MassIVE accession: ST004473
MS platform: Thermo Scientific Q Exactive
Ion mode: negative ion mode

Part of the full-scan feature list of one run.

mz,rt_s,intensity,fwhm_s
552.027,1033,3.2e5,5
495.947,1033,2.8e5,10
569.934,1033,2.8e5,3
330.989,1033,2.6e5,11
180.038,1033,2.3e5,9
236.065,1033,2.3e5,7
744.912,1033,2.0e5,11
660.955,1033,1.8e5,12
487.001,1033,1.6e5,4
329.175,1033,1.3e5,12
782.929,1033,1.2e5,4
836.977,1034,3.7e5,22
404.004,1034,3.0e5,23
428.014,1034,2.7e5,4
568.986,1034,2.6e5,13
565.940,1034,2.4e5,10
121.014,1034,2.4e5,7
404.998,1034,2.2e5,17
248.985,1034,2.2e5,19
600.934,1034,1.9e5,13
643.979,1034,1.9e5,14
900.930,1034,1.6e5,3
181.035,1034,1.4e5,4
328.000,1034,1.3e5,4
136.991,1034,1.3e5,62
599.456,1035,3.3e5,24
120.017,1035,2.9e5,15
614.959,1035,2.7e5,8
739.501,1035,2.5e5,3
705.986,1035,2.0e5,3
673.975,1035,2.0e5,7
171.027,1035,1.7e5,8
197.049,1035,1.7e5,6
365.964,1035,1.4e5,15
770.976,1035,1.3e5,6
640.946,1035,1.0e5,5
180.931,1035,3.0e5,31
602.977,1035,1.9e5,8
265.075,1035,1.9e5,11
838.956,1035,1.5e5,6
156.998,1035,1.5e5,6
582.981,1036,3.6e5,22
225.995,1036,2.8e5,10
120.020,1036,2.5e5,6
647.943,1036,2.0e5,7
671.932,1036,2.0e5,6
595.462,1036,1.7e5,3
693.439,1036,1.5e5,4
746.987,1036,1.4e5,3
246.858,1036,1.3e5,10
180.041,1036,2.4e5,7
619.453,1036,1.8e5,6
283.961,1036,1.7e5,11
307.003,1036,1.4e5,3
512.958,1037,2.9e5,11
263.148,1037,2.4e5,15
517.955,1037,2.2e5,12
534.983,1037,2.0e5,5
101.011,1037,1.7e5,5
558.454,1037,3.8e5,2
764.942,1037,3.4e5,3
248.997,1037,2.7e5,16
262.876,1037,2.5e5,24
201.020,1037,2.4e5,12
492.007,1037,2.0e5,3
742.458,1037,2.0e5,4
852.951,1037,1.9e5,8
751.969,1037,1.4e5,8
484.467,1037,1.4e5,7
492.641,1037,1.2e5,4
265.017,1038,3.9e5,26
651.937,1038,3.5e5,4
742.958,1038,3.0e5,13
561.975,1038,2.6e5,11
655.959,1038,2.2e5,12
711.469,1038,1.7e5,4
886.963,1038,1.7e5,6
898.445,1038,1.6e5,4
846.457,1038,1.5e5,6
203.033,1038,1.3e5,12
124.002,1039,2.7e5,19
939.448,1039,2.3e5,3
696.962,1039,1.9e5,4
307.998,1039,1.7e5,16
546.963,1039,1.5e5,8
868.925,1039,3.8e5,15
471.985,1039,3.4e5,18
770.948,1039,2.6e5,7
82.003,1039,2.5e5,19
763.951,1039,2.3e5,7
447.967,1039,1.5e5,5
411.253,1039,1.4e5,25
574.554,1039,6.7e4,6
118.970,1040,2.6e5,12
442.964,1040,2.4e5,6
616.985,1040,2.3e5,9
778.935,1040,1.8e5,3
541.979,1040,1.3e5,4
692.939,1040,4.2e5,22
619.453,1040,1.4e5,3
623.983,1041,3.8e5,14
525.469,1041,3.4e5,3
410.004,1041,2.1e5,14
212.091,1041,1.7e5,19
328.001,1041,1.6e5,6
456.009,1041,8.2e4,7
717.967,1041,2.8e5,9
898.447,1041,2.6e5,3
390.001,1041,2.5e5,20
422.968,1041,2.4e5,3
615.954,1041,2.2e5,6
130.061,1041,2.1e5,275
568.010,1041,2.1e5,11
365.964,1041,1.9e5,3
566.971,1041,1.9e5,6
140.988,1041,1.5e5,20
128.005,1042,3.1e5,29
782.958,1042,2.6e5,5
562.970,1042,2.5e5,10
659.980,1042,2.3e5,17
141.124,1042,1.6e5,18
76.970,1042,7.3e4,5
328.794,1042,7.0e4,4
710.982,1042,3.9e5,6
636.994,1042,3.6e5,20
330.989,1042,3.3e5,11
551.975,1042,2.9e5,5
945.009,1042,1.7e5,3
755.977,1042,1.6e5,6
675.481,1042,1.6e5,6
510.016,1042,1.4e5,26
956.987,1042,9.0e4,7
578.952,1042,7.9e4,7
224.131,1042,7.0e4,3
856.945,1043,4.2e5,11
144.024,1043,3.8e5,17
183.014,1043,3.4e5,19
224.015,1043,3.3e5,34
939.448,1043,2.8e5,3
546.975,1043,2.4e5,11
472.037,1043,2.4e5,6
823.985,1043,2.4e5,8
623.970,1043,2.3e5,7
560.978,1043,2.2e5,16
396.972,1043,2.2e5,9
811.979,1043,2.0e5,11
881.048,1043,1.6e5,6
561.975,1043,1.6e5,2
171.103,1043,1.5e5,8
673.028,1044,4.2e5,13
640.457,1044,3.9e5,10
656.955,1044,3.5e5,7
511.026,1044,3.4e5,13
741.956,1044,3.0e5,15
374.006,1044,2.7e5,4
799.970,1044,2.6e5,13
909.925,1044,2.4e5,2
712.935,1044,2.1e5,7
968.969,1044,2.1e5,3
942.941,1044,1.9e5,8
676.965,1044,3.3e5,16
689.476,1044,3.3e5,11
669.967,1044,3.1e5,6
486.007,1044,2.9e5,21
664.984,1044,2.9e5,12
642.981,1044,2.6e5,4
715.981,1044,2.5e5,8
813.016,1044,2.4e5,12
550.624,1044,2.3e5,8
534.981,1044,2.3e5,6
764.940,1044,2.2e5,3
828.990,1044,9.7e4,10
232.965,1044,9.5e4,4
342.979,1045,4.1e5,32
648.474,1045,3.5e5,13
905.010,1045,3.1e5,3
603.972,1045,2.9e5,11
292.003,1045,2.3e5,4
155.033,1045,1.8e5,7
624.483,1045,8.0e4,6
698.998,1045,3.6e5,4
756.041,1045,3.1e5,5
345.219,1045,2.9e5,24
587.964,1045,2.8e5,2
942.999,1045,2.8e5,11
619.020,1045,2.7e5,8
741.982,1045,1.9e5,12
171.027,1045,1.8e5,13
717.995,1045,1.7e5,8
410.722,1045,1.4e5,20
305.856,1045,1.0e5,7
797.543,1046,2.4e5,5
551.448,1046,2.3e5,9
711.470,1046,2.2e5,5
796.959,1046,2.1e5,8
920.046,1046,2.0e5,6
677.495,1046,1.8e5,5
427.301,1046,1.6e5,21
938.947,1046,4.0e5,7
554.991,1046,3.7e5,21
